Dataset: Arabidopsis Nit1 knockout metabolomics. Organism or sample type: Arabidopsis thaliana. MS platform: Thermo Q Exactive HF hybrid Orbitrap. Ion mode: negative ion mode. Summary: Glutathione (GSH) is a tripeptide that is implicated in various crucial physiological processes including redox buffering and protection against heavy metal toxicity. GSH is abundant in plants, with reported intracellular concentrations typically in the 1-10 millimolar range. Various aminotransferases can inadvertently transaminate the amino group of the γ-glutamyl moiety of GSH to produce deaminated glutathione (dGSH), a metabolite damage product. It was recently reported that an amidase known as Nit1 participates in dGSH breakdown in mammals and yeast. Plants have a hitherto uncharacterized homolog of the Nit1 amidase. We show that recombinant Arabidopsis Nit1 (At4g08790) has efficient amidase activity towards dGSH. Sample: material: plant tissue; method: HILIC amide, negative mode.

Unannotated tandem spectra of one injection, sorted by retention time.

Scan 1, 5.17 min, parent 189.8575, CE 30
143.864 : 100
161.875 : 50
61.987 : 16
189.858 : 13

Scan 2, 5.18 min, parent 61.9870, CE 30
61.987 : 100

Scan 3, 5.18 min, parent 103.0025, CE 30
59.013 : 100
103.003 : 3
91.585 : 2
65.991 : 2

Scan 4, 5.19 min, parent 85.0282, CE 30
55.018 : 100
57.033 : 52
55.445 : 44
66.403 : 42
63.932 : 42
78.545 : 40

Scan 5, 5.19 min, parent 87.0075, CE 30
87.008 : 100

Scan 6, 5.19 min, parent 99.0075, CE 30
71.013 : 100
99.007 : 8
53.002 : 4

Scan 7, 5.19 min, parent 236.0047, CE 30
61.987 : 100
142.998 : 11

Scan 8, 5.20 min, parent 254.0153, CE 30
61.987 : 100

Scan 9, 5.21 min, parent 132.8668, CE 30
132.867 : 100
133.050 : 1
133.066 : 1

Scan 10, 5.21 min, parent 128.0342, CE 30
128.034 : 100
82.029 : 4
72.929 : 1

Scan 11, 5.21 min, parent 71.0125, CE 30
71.013 : 100
53.002 : 12
68.997 : 4
62.008 : 1

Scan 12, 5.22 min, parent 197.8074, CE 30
197.807 : 100
162.838 : 79
160.841 : 29

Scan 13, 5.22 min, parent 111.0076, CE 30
83.013 : 100
55.018 : 25
111.008 : 19

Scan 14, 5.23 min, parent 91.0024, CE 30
75.053 : 100
73.474 : 99
75.170 : 95
62.192 : 90
74.520 : 89

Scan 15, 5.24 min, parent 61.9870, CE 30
61.987 : 100

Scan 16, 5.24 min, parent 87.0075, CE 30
87.007 : 100
72.104 : 4
66.434 : 4
65.160 : 4
56.110 : 4

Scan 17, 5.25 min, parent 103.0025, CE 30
59.013 : 100
103.003 : 4
81.945 : 3

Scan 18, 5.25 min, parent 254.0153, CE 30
61.987 : 100

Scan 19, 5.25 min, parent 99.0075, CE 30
71.013 : 100
99.008 : 12
53.002 : 4

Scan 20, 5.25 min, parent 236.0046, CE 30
61.987 : 100
142.998 : 11

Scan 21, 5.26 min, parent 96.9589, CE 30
96.959 : 100
79.956 : 6
78.958 : 1

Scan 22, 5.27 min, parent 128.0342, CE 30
128.034 : 100
82.029 : 2
52.944 : 1
120.053 : 1
82.993 : 1
55.945 : 1

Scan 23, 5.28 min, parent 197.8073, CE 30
197.807 : 100
162.838 : 90
160.841 : 32

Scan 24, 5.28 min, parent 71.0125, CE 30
71.013 : 100
53.002 : 12
68.997 : 2

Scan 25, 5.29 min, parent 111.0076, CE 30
83.013 : 100
55.018 : 25
111.008 : 16

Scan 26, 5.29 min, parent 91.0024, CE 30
59.901 : 100
80.282 : 84

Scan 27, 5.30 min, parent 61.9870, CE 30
61.987 : 100

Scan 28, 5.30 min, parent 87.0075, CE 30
87.008 : 100
64.792 : 8
59.012 : 7

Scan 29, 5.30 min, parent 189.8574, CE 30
143.864 : 100
161.875 : 49
61.987 : 17
189.857 : 15

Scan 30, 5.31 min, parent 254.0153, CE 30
61.987 : 100

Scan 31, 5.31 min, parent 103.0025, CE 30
59.013 : 100
85.483 : 4
75.875 : 4

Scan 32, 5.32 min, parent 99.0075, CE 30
71.013 : 100
99.007 : 10
53.002 : 3

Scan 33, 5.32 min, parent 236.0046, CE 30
61.987 : 100
142.998 : 10

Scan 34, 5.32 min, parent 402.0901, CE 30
96.959 : 100
402.090 : 80
74.990 : 40
95.951 : 38
79.956 : 12
259.014 : 3
160.079 : 3
85.028 : 3
274.992 : 2

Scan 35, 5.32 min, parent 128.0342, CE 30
128.034 : 100
82.029 : 1
99.080 : 1
51.950 : 1

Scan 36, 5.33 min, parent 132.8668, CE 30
132.867 : 100
115.002 : 1
71.013 : 1
72.992 : 1
75.007 : 1

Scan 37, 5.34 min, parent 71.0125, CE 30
71.013 : 100
53.002 : 13
68.997 : 4

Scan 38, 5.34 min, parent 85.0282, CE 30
55.018 : 100
57.033 : 85
73.563 : 64

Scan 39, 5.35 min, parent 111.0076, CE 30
83.013 : 100
55.018 : 30
111.007 : 19

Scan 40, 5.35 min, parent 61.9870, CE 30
61.987 : 100

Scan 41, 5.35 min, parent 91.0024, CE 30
80.786 : 100
68.918 : 81

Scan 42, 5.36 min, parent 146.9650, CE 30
61.987 : 100
85.028 : 11
101.023 : 3
102.948 : 3
87.924 : 3
69.918 : 2

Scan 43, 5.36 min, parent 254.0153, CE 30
61.987 : 100

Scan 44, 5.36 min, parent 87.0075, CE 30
87.007 : 100
65.673 : 9

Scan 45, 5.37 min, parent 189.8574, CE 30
143.864 : 100
161.875 : 48
61.987 : 19
189.857 : 14

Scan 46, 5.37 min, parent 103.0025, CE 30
59.013 : 100
74.494 : 4
53.665 : 4

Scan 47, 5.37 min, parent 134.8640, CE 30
134.864 : 100
134.894 : 15

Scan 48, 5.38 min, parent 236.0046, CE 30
61.987 : 100
142.998 : 11

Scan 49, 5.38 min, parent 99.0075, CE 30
71.013 : 100
99.008 : 11
53.002 : 2

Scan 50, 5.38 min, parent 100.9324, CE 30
100.932 : 100
73.028 : 6
90.972 : 6
69.064 : 5

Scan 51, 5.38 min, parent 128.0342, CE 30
128.034 : 100
82.028 : 1
66.765 : 1

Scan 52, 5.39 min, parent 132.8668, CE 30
132.867 : 100
115.003 : 2
71.013 : 1
75.007 : 1
101.048 : 1

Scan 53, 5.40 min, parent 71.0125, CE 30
71.013 : 100
53.002 : 12
68.997 : 2

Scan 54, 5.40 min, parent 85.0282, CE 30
55.018 : 100
57.033 : 91

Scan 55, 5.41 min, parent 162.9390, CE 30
61.987 : 100
59.012 : 6

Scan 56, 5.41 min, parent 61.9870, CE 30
61.987 : 100

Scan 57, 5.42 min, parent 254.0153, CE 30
61.987 : 100

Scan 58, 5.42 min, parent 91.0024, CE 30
88.039 : 100
65.599 : 90

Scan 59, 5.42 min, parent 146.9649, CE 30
61.987 : 100
85.028 : 8
102.947 : 4
101.023 : 2
57.033 : 2

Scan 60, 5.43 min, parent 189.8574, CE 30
143.864 : 100
161.875 : 50
61.987 : 16
189.857 : 14
101.951 : 2

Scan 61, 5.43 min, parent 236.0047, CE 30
61.987 : 100
142.998 : 10

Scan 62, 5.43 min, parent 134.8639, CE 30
134.864 : 100
110.010 : 1

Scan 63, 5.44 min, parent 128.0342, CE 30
128.034 : 100
82.029 : 2

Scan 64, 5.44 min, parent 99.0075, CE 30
71.013 : 100
99.008 : 11
53.002 : 4

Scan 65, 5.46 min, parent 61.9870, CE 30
61.987 : 100

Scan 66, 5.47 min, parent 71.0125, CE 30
71.013 : 100
53.002 : 10
68.997 : 3
67.451 : 1
59.468 : 1
63.918 : 1
55.507 : 1
59.940 : 1

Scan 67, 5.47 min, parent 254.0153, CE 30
61.987 : 100

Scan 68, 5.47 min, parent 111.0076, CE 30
83.013 : 100
55.018 : 24
111.008 : 18
106.127 : 2

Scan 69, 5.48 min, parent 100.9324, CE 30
100.932 : 100
73.028 : 10
59.013 : 5
60.919 : 5
64.902 : 4

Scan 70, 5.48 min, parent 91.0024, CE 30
74.337 : 100
64.628 : 100
54.897 : 91

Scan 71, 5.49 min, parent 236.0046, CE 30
61.987 : 100
142.998 : 10

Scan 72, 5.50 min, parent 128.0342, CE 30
128.034 : 100
82.028 : 2
55.324 : 1

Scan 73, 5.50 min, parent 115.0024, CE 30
71.013 : 100
109.375 : 9
53.186 : 7
59.320 : 7
68.233 : 6
80.892 : 6
55.216 : 6

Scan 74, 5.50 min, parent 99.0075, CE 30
71.013 : 100
99.008 : 11
53.002 : 3
96.096 : 2

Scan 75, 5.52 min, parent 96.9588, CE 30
96.959 : 100
79.956 : 5
78.958 : 1

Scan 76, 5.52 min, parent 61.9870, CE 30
61.987 : 100

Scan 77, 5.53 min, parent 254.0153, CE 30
61.987 : 100

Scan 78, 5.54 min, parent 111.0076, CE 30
83.013 : 100
55.018 : 26
111.007 : 16
50.990 : 5

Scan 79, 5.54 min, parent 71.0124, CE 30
71.013 : 100
53.002 : 11
68.997 : 3
64.850 : 2
63.884 : 2
66.354 : 2

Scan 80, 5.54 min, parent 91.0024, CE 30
78.224 : 100

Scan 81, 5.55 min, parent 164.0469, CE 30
149.023 : 100
121.028 : 21
164.047 : 7

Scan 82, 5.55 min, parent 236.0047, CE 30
61.987 : 100
142.997 : 10

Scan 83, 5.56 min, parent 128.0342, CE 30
128.034 : 100
82.029 : 2
76.097 : 1
111.967 : 1

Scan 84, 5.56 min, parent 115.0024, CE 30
71.013 : 100
69.943 : 4
112.912 : 4
84.137 : 4
62.808 : 4
66.832 : 4
68.759 : 3

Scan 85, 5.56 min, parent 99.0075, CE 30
71.013 : 100
99.008 : 14
68.997 : 4
87.923 : 3

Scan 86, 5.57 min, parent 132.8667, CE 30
115.003 : 100
71.013 : 55
132.867 : 19
72.992 : 12
89.023 : 7

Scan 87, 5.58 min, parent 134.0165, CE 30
116.006 : 100
72.016 : 43
134.016 : 33
71.012 : 16
73.995 : 7

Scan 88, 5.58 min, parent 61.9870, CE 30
61.987 : 100

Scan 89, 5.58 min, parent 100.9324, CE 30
100.932 : 100
73.028 : 12
59.013 : 5

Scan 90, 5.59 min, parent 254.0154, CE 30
61.987 : 100

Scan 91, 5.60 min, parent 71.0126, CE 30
71.013 : 100
53.002 : 10
68.997 : 3
53.915 : 2
54.033 : 2

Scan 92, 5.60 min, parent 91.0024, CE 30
75.937 : 100
81.263 : 96
81.775 : 96
55.085 : 93
66.537 : 89
62.568 : 85
71.930 : 85

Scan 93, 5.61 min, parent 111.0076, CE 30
83.013 : 100
55.018 : 27
111.008 : 19
53.562 : 4
58.519 : 4

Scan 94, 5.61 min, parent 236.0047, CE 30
61.987 : 100
142.998 : 11

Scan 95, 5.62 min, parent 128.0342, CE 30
128.034 : 100
82.029 : 2
106.983 : 1

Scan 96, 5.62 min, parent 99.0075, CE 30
71.013 : 100
99.008 : 10

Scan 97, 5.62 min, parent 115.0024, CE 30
71.013 : 100
92.220 : 12
110.054 : 11
89.153 : 11
74.140 : 10
109.249 : 10
107.441 : 10
57.226 : 9

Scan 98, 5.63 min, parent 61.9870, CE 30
61.987 : 100

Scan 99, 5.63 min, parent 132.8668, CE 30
115.003 : 100
71.013 : 61
132.867 : 55
72.992 : 13
89.023 : 8

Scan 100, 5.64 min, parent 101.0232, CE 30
73.028 : 100
101.023 : 58
73.017 : 45
52.069 : 40
